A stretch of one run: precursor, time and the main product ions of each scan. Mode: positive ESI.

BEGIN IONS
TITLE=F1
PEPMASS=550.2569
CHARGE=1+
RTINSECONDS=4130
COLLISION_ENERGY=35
169.1655 2
188.9728 3
199.0978 7
234.0645 3
243.1745 3
261.1802 4
274.0643 39
275.1163 14
276.1046 11
277.1730 44
278.2230 58
279.2495 100
308.1761 4
310.1973 5
403.3833 6
404.3164 36
405.3163 71
421.3019 5
422.2302 14
423.1698 23
475.4233 2
476.4304 5
477.3049 16
488.0030 3
533.4878 5
534.2969 19
543.3355 4
544.4852 2
END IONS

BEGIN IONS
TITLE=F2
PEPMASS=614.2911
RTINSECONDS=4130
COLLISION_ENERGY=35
199.1562 10
350.3741 6
372.4508 9
405.1494 10
417.2667 13
433.3198 7
434.2752 12
453.2696 11
467.3085 20
474.2134 11
478.2717 6
484.0421 7
533.4594 10
539.2026 7
540.7279 11
549.4377 18
555.2892 10
563.2581 6
567.6415 9
568.7305 7
577.0596 14
577.8019 12
581.4836 25
585.4376 15
589.5360 12
595.3047 33
596.4148 100
597.4346 6
END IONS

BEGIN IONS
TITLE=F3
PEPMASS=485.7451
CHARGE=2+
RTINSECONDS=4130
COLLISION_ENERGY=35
158.9637 2
338.7651 2
351.8565 2
355.8802 2
356.7312 2
360.6571 2
380.6595 8
385.4635 2
388.2913 2
394.4218 5
403.2462 42
411.6906 3
412.3852 9
419.4712 2
420.9568 3
439.3142 6
442.3907 5
448.2607 3
454.4654 4
457.4706 5
467.4880 17
468.3592 7
476.7787 100
645.5402 3
676.4241 2
693.7827 2
695.3815 2
794.2292 2
END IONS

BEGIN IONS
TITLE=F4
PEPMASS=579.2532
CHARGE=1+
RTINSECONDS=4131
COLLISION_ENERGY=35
281.1693 8
300.0680 14
322.1918 6
356.2851 8
364.2115 7
365.1216 5
366.1760 6
368.2640 12
383.2763 6
385.1212 22
392.3361 5
394.2630 5
404.2842 11
405.3148 5
410.2350 10
411.2866 22
415.3003 5
427.1946 14
433.3606 66
450.3237 17
516.3936 6
519.2138 11
520.2370 6
533.2489 7
534.3256 14
544.3620 10
561.4777 26
562.3293 100
END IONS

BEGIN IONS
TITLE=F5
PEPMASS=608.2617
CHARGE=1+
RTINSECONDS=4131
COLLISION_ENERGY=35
179.1120 3
215.0687 2
233.0226 3
273.3123 6
274.1395 10
275.2114 8
292.0787 2
303.2419 2
308.2305 2
316.2564 9
318.2755 3
401.2746 29
402.2412 3
403.7018 3
404.3951 14
419.3025 25
460.3540 10
461.3787 39
473.3430 12
479.2521 7
504.4421 3
520.2596 4
530.2701 3
532.2225 2
533.3058 13
548.3686 100
589.5203 3
590.3819 6
END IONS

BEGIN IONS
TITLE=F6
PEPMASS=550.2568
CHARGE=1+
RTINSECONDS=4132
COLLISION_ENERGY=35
169.0451 2
199.1025 6
274.0937 46
275.1278 20
276.1578 11
277.1667 48
278.2456 66
279.2053 100
308.3695 4
309.0923 3
310.3796 5
319.8889 4
358.2160 2
376.3655 3
403.3106 10
404.2673 24
405.3001 95
421.0922 4
422.1543 10
423.0812 25
476.3319 3
477.3817 30
506.0707 3
507.9936 3
533.7149 4
534.4203 15
535.2283 3
543.2728 3
END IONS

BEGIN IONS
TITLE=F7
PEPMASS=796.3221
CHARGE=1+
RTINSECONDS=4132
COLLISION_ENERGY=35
238.1830 1
274.1143 5
322.1320 5
350.3010 4
391.0090 1
425.0652 5
475.4100 10
479.3203 5
505.2304 5
546.6500 2
554.1824 4
561.5212 1
574.3530 6
592.2503 2
593.2369 2
648.8314 3
649.4571 100
667.3895 28
712.3867 7
721.4515 6
742.3887 3
752.6102 1
760.3869 2
764.5294 3
777.5619 7
778.4253 17
END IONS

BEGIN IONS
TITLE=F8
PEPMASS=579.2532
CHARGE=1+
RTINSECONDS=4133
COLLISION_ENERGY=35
281.1078 12
298.3032 4
300.0385 20
348.0818 5
356.2483 7
364.1031 8
365.3198 4
368.2908 10
383.2126 6
385.2157 31
392.2504 7
394.2673 7
404.3740 15
409.2393 6
410.2072 13
411.2490 20
415.2851 7
427.3062 11
433.2880 68
450.2900 15
516.3362 6
519.2853 13
520.4122 4
534.3304 14
544.3676 9
560.6049 4
561.5135 27
562.2924 100
END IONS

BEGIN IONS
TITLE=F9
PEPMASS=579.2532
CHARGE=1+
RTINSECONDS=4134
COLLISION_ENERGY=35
281.1016 13
282.1222 7
300.1749 15
356.2376 7
365.3232 6
368.2046 10
385.1625 24
386.2903 9
392.2092 6
394.1173 7
404.3434 15
405.2285 6
410.2568 13
411.2119 26
415.2396 6
427.4534 9
433.2665 89
434.2838 16
450.2778 18
451.3763 10
519.2982 8
520.4483 8
534.3694 10
535.3653 9
544.3180 6
561.5565 28
562.3669 100
563.4456 26
END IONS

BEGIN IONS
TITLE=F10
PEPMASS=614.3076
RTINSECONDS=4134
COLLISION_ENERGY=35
218.1934 7
365.2145 10
387.3189 7
395.3111 7
399.3738 7
403.3879 12
405.3060 8
417.1741 7
428.4196 7
433.7224 9
467.3716 23
479.0601 18
504.2871 7
528.0606 8
533.6951 9
540.7260 8
556.0936 14
560.7314 11
564.5598 26
567.4399 30
569.8250 13
577.5807 12
581.8485 19
582.5858 10
595.6320 55
596.4731 100
597.3813 6
605.5631 9
END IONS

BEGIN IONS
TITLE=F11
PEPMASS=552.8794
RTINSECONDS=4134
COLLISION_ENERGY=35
199.1416 7
243.2228 4
274.1319 41
275.1746 23
276.0690 12
277.2120 32
279.2904 100
308.3564 3
309.1214 3
310.1524 6
320.1373 4
403.2369 13
404.4045 19
405.3654 74
406.2679 5
421.0770 7
422.0809 7
423.1778 31
477.3673 17
479.5239 3
488.0437 3
503.3104 2
508.0959 3
518.3124 4
534.3417 17
535.5281 10
536.5896 4
543.4512 3
END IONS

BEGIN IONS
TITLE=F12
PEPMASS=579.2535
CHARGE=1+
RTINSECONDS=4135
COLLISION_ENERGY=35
281.2078 9
300.1114 26
339.2639 5
348.2670 6
356.1398 9
364.2192 7
366.1798 7
368.2528 18
369.2712 7
385.1589 34
386.3348 5
392.2502 7
394.2267 9
404.3450 10
405.3724 8
409.3291 7
410.1967 13
411.2740 24
427.2221 15
433.2146 85
450.2777 23
516.4037 7
519.3369 11
520.3849 6
534.2869 12
544.3541 11
561.5382 43
562.3482 100
END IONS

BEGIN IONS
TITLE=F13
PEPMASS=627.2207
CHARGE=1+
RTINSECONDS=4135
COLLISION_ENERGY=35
345.3529 13
365.2264 17
379.1965 14
419.3948 13
443.2462 100
460.7609 27
461.4188 15
478.3715 12
479.2671 30
481.3518 19
488.4186 39
489.2128 13
497.3517 21
550.2518 14
554.0786 32
575.1010 13
578.2730 13
580.4091 21
581.1516 21
583.3818 13
588.8459 23
594.3824 20
595.4594 23
599.5947 25
608.5144 93
609.5184 47
615.5189 12
618.3424 14
END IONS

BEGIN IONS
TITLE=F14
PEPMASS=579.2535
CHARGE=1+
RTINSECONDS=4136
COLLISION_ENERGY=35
281.1578 11
300.1681 18
356.1643 5
364.2346 6
365.2835 5
366.1630 5
368.2127 14
385.1795 33
386.2896 7
394.2996 6
404.3381 12
405.2887 7
410.2672 11
411.2042 17
415.1680 6
427.2421 13
433.2623 97
434.2969 16
450.3368 16
451.2905 11
519.3116 8
520.3516 7
534.2778 14
535.5413 8
544.3758 7
561.5757 34
562.3423 100
563.3461 26
END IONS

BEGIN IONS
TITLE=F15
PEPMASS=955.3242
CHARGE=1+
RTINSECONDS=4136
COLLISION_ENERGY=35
370.1895 2
481.3993 5
505.3289 1
519.3498 1
532.4114 1
550.2543 15
566.1015 3
578.4240 2
584.2453 12
610.2678 1
661.2763 4
677.6161 3
679.2448 4
707.4316 1
713.2307 5
720.6118 1
739.3976 6
757.4852 2
772.2693 1
808.2014 16
826.3561 100
835.9642 1
906.9151 1
910.7724 2
924.5630 1
936.7778 5
937.5405 10
938.4656 1
END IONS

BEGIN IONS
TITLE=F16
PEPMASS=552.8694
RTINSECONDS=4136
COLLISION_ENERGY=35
181.0799 4
274.0739 48
275.1761 20
276.0900 11
277.1406 35
278.1795 35
279.1966 100
310.2262 7
319.1320 5
320.1913 4
376.2299 3
403.3636 12
404.3120 18
405.2809 73
410.4843 3
421.3135 3
422.2523 6
423.0686 31
424.3234 4
469.4087 3
476.5059 5
477.3902 18
478.5121 4
482.9150 3
534.3467 12
535.3552 12
536.4564 4
543.1887 5
END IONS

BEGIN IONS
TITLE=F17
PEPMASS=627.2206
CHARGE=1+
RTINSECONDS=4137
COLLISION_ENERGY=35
313.2050 19
442.6684 17
443.3124 100
460.8223 88
477.3102 14
479.0142 16
486.9170 23
487.9094 14
488.7573 41
497.3697 12
505.3543 18
524.1922 15
538.5379 12
549.8583 16
553.4008 19
561.6880 13
568.6364 18
572.2061 11
580.3570 13
581.3867 13
591.2613 21
594.5656 20
599.5943 15
605.3534 13
608.0045 32
608.7218 38
609.5109 67
610.3826 12
END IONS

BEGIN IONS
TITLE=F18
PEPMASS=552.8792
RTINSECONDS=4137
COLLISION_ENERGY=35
199.0464 3
243.1102 3
274.0375 36
275.0738 26
276.0242 17
277.2466 32
278.2081 31
279.1611 100
280.2454 4
323.1533 4
376.2601 6
377.2647 4
403.3243 7
404.4145 18
405.3063 75
406.4097 6
410.3111 6
423.0056 33
424.1579 8
451.5125 4
477.3898 15
478.5491 3
487.7516 5
488.3939 3
492.3644 3
515.1483 3
534.2434 18
535.3165 6
END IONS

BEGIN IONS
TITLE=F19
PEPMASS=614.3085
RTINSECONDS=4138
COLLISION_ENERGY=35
386.4010 11
431.3219 16
433.2750 22
434.2907 24
449.2852 15
467.3228 30
477.7916 13
485.0778 15
514.0040 14
522.0701 13
533.3723 34
534.6062 19
538.7341 16
539.6447 26
550.0253 20
553.4710 36
564.1418 44
569.3564 13
577.3889 17
579.9474 14
582.4283 42
595.5825 100
596.3355 79
596.9456 17
597.7768 22
598.9109 19
604.8188 41
606.6178 12
END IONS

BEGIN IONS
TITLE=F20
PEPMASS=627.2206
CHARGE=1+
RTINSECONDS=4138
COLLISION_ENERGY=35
308.3514 22
365.2598 32
367.1024 23
373.3956 14
419.2898 17
443.2951 93
444.2994 45
449.3740 28
457.3587 18
459.7900 21
461.1339 100
471.0209 18
488.5898 89
492.3333 37
497.3431 21
499.3201 19
531.0822 16
551.3378 18
563.0092 15
567.4016 56
569.6675 25
593.1724 18
599.2185 40
600.5566 15
609.4631 69
610.5280 63
611.5546 18
619.3892 20
END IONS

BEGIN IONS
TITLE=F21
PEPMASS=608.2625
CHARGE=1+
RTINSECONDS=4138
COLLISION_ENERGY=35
179.0163 4
273.2264 3
274.1821 13
275.0902 10
316.1628 9
317.1258 5
318.2626 3
376.0742 3
401.2140 27
402.2374 8
404.3809 22
405.2986 5
419.2402 42
420.3107 10
461.2863 61
462.2803 18
473.3331 6
479.1440 18
480.1346 4
502.2736 3
504.4569 3
530.4976 4
533.3115 9
534.3628 3
548.2681 100
549.3663 35
590.5113 5
591.4243 6
END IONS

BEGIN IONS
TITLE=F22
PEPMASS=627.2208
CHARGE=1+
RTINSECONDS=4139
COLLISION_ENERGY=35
220.0217 8
380.0801 8
391.0496 8
422.3278 8
443.2698 100
449.1383 12
460.5294 14
461.2719 43
479.4113 17
480.4153 15
487.5844 9
488.8301 54
492.2890 13
501.0198 14
503.1685 7
538.2142 9
546.2646 7
552.4460 7
553.0912 11
564.4280 7
573.2768 12
581.3781 21
590.0806 7
595.2983 21
608.3743 20
609.3065 52
610.2062 18
611.8293 9
END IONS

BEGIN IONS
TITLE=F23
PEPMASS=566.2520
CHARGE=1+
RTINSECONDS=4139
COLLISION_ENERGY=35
177.1241 8
179.0552 8
233.1587 5
270.9858 14
272.0661 17
273.1617 5
275.1513 8
306.1240 29
308.2103 7
316.0720 11
324.1053 14
371.1656 9
401.2701 19
404.2648 15
419.1288 39
434.1613 10
437.3179 9
473.3976 14
491.2901 10
492.9481 5
500.9931 5
502.1635 7
504.5056 6
520.3560 7
530.3241 5
547.5546 23
548.3176 100
556.6461 14
END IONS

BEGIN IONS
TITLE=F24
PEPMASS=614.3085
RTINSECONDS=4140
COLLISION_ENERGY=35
387.0660 10
425.3817 14
435.1489 12
439.4167 8
441.5348 17
447.2365 21
458.2052 14
467.3705 19
481.3994 13
485.4071 9
508.7419 9
516.3909 10
527.2204 10
533.4243 15
534.4867 15
539.7285 21
540.7507 20
549.7648 9
564.1899 14
567.2859 29
578.3080 16
581.1446 22
582.2389 14
583.6234 19
595.5540 100
596.4002 94
597.3547 19
599.3155 9
END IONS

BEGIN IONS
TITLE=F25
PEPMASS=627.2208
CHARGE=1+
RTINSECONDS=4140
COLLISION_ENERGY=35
234.0639 16
365.9199 19
370.2673 20
443.3137 82
444.3388 74
449.3043 31
461.2319 65
462.3894 21
488.2509 71
489.1229 57
492.4348 40
496.9489 19
507.1088 24
545.3808 15
554.5172 21
563.7762 19
566.9622 16
583.2946 21
584.0891 25
587.6454 15
596.2886 46
599.6999 16
600.3257 26
603.3355 23
609.4157 100
610.3802 78
611.4944 18
618.2383 29
END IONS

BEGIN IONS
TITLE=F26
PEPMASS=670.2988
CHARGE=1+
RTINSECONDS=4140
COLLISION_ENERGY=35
363.1809 1
492.2093 1
509.3575 18
595.1423 1
620.4437 4
638.3271 100
652.2559 2
END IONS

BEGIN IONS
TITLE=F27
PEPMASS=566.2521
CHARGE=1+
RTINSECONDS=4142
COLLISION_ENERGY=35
178.9487 9
271.1297 21
272.0646 18
273.1656 6
274.1229 10
275.1609 8
306.1454 30
316.3507 11
324.0427 18
401.2376 24
404.2497 19
419.2037 45
433.1840 14
434.1753 9
437.2075 11
473.2532 16
491.3596 9
492.5661 13
501.0544 6
502.3045 8
504.3389 8
519.8370 8
521.2242 8
530.3065 6
547.5335 32
548.3954 100
556.4455 7
557.1474 19
END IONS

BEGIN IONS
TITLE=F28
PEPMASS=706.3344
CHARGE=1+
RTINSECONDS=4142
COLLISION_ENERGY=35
202.0735 5
209.2308 2
210.0862 2
223.1346 2
235.1415 3
237.8812 3
249.0991 3
303.3418 4
325.2922 3
328.3031 2
359.2197 28
367.3120 6
376.3651 4
384.7358 6
385.3833 13
402.1840 14
413.3405 3
485.3301 2
503.5880 2
520.5195 2
559.4108 18
560.4046 14
577.3103 100
607.4879 2
670.1680 2
687.4645 8
688.3392 15
696.8560 2
END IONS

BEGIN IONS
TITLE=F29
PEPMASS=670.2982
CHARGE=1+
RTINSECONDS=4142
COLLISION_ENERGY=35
509.2643 15
563.2884 2
620.4087 4
638.4067 100
651.4839 2
652.4512 2
END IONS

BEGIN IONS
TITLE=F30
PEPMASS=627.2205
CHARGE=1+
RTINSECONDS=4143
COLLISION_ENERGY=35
365.2697 18
419.0614 30
421.2732 18
443.2610 75
444.1506 22
456.2742 14
461.0925 100
488.0908 36
488.8213 33
489.7767 28
492.3887 72
507.4390 20
508.3962 15
531.5092 20
540.7334 21
554.2134 16
555.1522 14
562.9668 39
565.6694 14
567.4666 13
569.1518 18
591.3922 13
595.4678 34
596.2227 33
599.1253 13
609.4222 94
610.1777 73
611.3047 23
END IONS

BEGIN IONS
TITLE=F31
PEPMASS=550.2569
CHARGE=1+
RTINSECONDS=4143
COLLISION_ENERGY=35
179.0715 2
199.0848 4
233.1785 1
243.2030 2
259.1794 2
274.1133 30
277.1686 79
308.2327 5
318.2020 3
372.3969 2
403.2537 100
421.1602 15
475.2755 15
531.4343 2
532.3886 5
END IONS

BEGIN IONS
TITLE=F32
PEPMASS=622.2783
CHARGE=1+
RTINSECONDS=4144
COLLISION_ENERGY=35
251.0641 1
380.2771 1
475.3207 100
493.2347 2
604.3441 2
END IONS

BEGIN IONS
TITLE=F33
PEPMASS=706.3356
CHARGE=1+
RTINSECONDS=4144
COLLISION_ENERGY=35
202.1129 4
209.9702 2
235.1678 4
238.0454 2
248.9875 4
263.1481 2
324.6913 3
326.3650 2
359.1603 29
359.7696 2
367.1660 8
383.1925 2
384.3107 3
385.3646 19
402.1822 9
413.3237 2
514.3903 2
520.5035 2
521.3383 2
558.3100 4
559.4066 29
560.4001 14
577.3561 100
631.5406 2
643.8222 2
687.2575 4
688.4080 19
696.8040 2
END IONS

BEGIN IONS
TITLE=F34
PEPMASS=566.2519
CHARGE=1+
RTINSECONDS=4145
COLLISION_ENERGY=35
177.1021 7
178.8315 13
271.1894 14
272.1490 13
273.1303 10
274.1653 9
275.2392 11
288.2062 7
306.0969 23
324.1737 23
351.1093 8
371.2460 19
401.2004 24
404.3727 20
413.2725 7
419.1683 34
433.1655 18
434.2728 13
437.2875 9
473.3636 14
491.3492 7
492.6971 8
501.2204 9
504.3004 6
547.4926 27
548.3278 100
556.5477 11
557.2009 13
END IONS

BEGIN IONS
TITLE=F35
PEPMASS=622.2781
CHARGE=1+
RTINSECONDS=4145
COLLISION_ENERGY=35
217.1414 1
251.2050 1
380.1417 2
475.3290 100
493.1859 3
604.3416 2
END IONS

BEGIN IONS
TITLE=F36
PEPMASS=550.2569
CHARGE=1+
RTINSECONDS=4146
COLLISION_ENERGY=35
179.0847 3
199.0132 2
243.2432 2
259.2059 2
274.2193 20
277.1748 66
308.1256 5
318.2424 3
372.4336 2
403.2814 100
421.0317 15
474.7343 2
475.4482 13
487.1712 1
531.2458 1
532.3012 8
END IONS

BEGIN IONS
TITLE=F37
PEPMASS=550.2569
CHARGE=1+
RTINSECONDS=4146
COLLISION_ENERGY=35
179.1279 3
179.9562 2
199.1092 2
215.1987 2
243.2356 2
260.0546 1
274.1359 23
275.1987 6
277.1417 51
278.2736 28
308.2832 6
309.1780 2
318.2888 3
321.3047 2
351.3739 4
403.2489 100
404.3361 67
421.2070 14
422.2731 12
435.3724 1
450.2555 8
475.2308 8
476.2949 11
515.0615 2
532.4322 7
533.2507 11
534.4721 8
541.7181 2
END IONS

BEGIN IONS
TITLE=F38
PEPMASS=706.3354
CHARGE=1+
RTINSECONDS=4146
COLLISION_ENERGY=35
202.1013 6
209.0046 8
210.2575 1
223.0214 3
238.1535 2
249.0596 3
263.0562 2
277.2631 2
303.2267 1
326.2111 5
341.1409 2
357.3260 2
359.2043 42
367.2515 5
385.1669 26
402.2821 18
413.0862 5
521.2781 3
558.5447 3
559.4171 20
560.4916 10
577.3752 100
632.3428 2
640.8466 2
659.9314 2
687.3421 6
688.4835 12
689.5239 2
END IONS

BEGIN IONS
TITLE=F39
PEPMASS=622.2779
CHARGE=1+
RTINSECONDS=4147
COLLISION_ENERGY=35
217.1289 2
251.0399 2
380.1890 1
475.3546 100
476.3373 27
493.1625 4
604.4057 1
END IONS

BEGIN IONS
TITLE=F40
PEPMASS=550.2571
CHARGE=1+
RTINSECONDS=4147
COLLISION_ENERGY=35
179.0299 2
198.9984 1
243.1739 2
259.1967 1
274.1634 12
277.1361 43
308.1870 5
318.2341 3
403.2827 100
421.1698 17
475.2901 14
531.7255 4
532.4062 4
541.0732 2
END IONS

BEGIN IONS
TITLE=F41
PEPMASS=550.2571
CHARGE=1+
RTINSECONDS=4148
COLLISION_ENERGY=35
179.0678 3
199.0699 3
227.2138 1
243.2089 3
274.1667 19
275.0478 4
277.1361 37
278.2703 19
301.2008 1
308.1793 4
318.1946 4
319.2138 1
372.2554 1
381.2890 2
403.2817 100
404.2786 58
421.1507 16
422.1738 8
450.3710 7
475.2893 11
476.4215 7
506.6666 1
507.5035 1
532.3780 8
533.3560 8
534.4564 3
541.5405 2
END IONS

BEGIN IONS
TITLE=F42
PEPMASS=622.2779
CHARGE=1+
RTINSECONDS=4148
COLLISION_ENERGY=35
217.0467 2
251.1967 1
380.1835 1
458.4082 1
475.5192 38
476.3737 100
477.3445 30
494.1860 5
495.2626 2
605.4704 2
END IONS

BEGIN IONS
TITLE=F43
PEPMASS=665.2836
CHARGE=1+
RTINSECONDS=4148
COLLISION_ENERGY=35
227.1026 14
233.1301 5
274.1535 7
302.0534 7
320.1571 7
330.0919 19
331.1904 19
348.1677 100
353.0700 6
371.2255 13
372.2523 14
389.2969 54
403.3158 28
405.2797 16
423.2912 44
474.3268 10
475.4276 28
493.3364 9
526.4606 5
544.1248 11
550.3580 25
572.2979 23
573.3479 43
581.5980 14
590.2672 58
603.4487 6
646.6136 28
647.3698 55
END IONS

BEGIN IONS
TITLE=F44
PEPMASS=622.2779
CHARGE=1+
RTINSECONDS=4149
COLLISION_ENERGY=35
217.1366 1
251.0890 1
475.3449 25
476.3196 100
477.2988 30
493.3490 2
494.2120 4
495.2760 1
605.3467 2
606.2828 1
END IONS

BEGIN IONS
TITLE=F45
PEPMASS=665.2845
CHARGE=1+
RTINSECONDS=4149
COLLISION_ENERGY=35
227.1376 7
233.1540 5
313.1513 8
320.0621 8
330.1541 19
331.1616 14
348.1437 100
371.2802 14
372.2307 11
389.3076 45
403.3184 24
405.1819 7
423.1816 42
474.5363 6
475.4312 22
493.3284 5
516.8470 7
544.1476 9
550.2932 23
572.2304 18
573.3640 51
581.5244 9
590.2457 40
608.4017 5
619.0370 9
629.6274 5
646.4060 22
647.4247 57
END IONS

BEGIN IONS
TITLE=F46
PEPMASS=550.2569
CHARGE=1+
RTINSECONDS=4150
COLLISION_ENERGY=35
179.1212 3
199.1603 2
233.0223 2
234.2710 2
244.3081 2
274.1186 11
275.1213 5
277.2429 34
278.2258 21
308.1008 5
309.1901 2
317.7670 1
372.3388 3
403.2727 100
404.2829 94
421.0321 14
422.2977 14
450.3494 4
475.3982 7
476.3597 12
477.5099 3
493.5217 2
495.0558 2
513.9719 2
519.6113 2
532.1700 2
533.4111 14
534.3387 13
END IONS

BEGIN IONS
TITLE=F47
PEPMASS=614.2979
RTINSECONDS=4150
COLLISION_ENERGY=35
252.8846 9
274.0825 11
395.3584 9
434.4144 10
439.2816 16
465.5227 9
466.7989 23
467.5625 20
483.3450 17
522.4224 22
524.9644 9
527.0916 9
533.6463 21
541.3881 20
548.2964 10
549.4808 13
553.1924 14
555.6180 9
563.7390 12
569.9042 15
577.3054 12
581.5007 31
582.5862 18
588.6469 10
595.3613 100
596.3745 92
599.3907 9
604.2454 26
END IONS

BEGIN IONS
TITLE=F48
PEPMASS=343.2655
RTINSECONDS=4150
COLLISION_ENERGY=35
109.0829 4
121.0619 2
131.0564 2
137.1027 2
146.1717 2
150.9396 5
164.9353 2
181.0170 2
185.1201 2
192.9715 3
205.1006 7
243.2222 2
245.0091 4
265.1659 2
267.0542 2
269.3154 3
273.3165 4
283.2292 6
284.2141 6
285.1171 2
297.1801 3
300.3028 3
301.2008 5
301.9750 2
307.2987 21
324.8302 100
326.3907 7
334.1092 3
END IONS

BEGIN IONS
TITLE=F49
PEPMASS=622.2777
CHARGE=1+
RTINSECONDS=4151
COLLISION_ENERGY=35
217.1204 1
251.0458 1
475.5204 32
476.3733 100
477.3151 30
493.1605 1
494.2272 3
605.3431 2
END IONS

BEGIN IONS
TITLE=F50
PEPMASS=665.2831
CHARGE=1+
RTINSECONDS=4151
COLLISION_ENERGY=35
227.0720 8
233.0007 10
274.1371 9
313.0971 6
330.1235 19
331.0424 17
348.1252 100
371.0518 20
372.1306 7
389.2616 54
403.4332 28
405.2502 10
423.2380 38
474.2534 14
475.2624 27
516.5452 6
518.5330 7
544.3235 19
550.2299 20
572.1766 18
573.3549 54
581.5240 12
589.8243 15
590.4553 29
619.1210 15
621.1945 6
646.3223 13
647.3886 66
END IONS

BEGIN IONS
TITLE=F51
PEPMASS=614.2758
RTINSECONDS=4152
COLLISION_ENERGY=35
345.8392 10
354.3686 10
401.0605 19
403.4937 11
411.1888 15
435.5182 21
441.3425 14
449.3301 12
464.6989 22
467.4564 38
479.0477 24
485.1689 16
516.6807 10
523.5771 14
533.4412 44
539.2304 11
541.2836 11
549.3475 30
549.9912 40
555.1860 30
556.1677 17
577.4838 28
580.3152 15
581.3290 41
595.3207 100
596.2712 70
596.9240 15
598.7667 11
END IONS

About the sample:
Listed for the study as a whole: Petroselinum crispum, blank sample
Acquired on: LTQ-FT (Thermo Fisher Scientific)
Run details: tissue: root; cultivar: Paramount; treatment: cultivation shelf grown; organism: Petroselinum crispum
Data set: LC-MS analysis of parsley
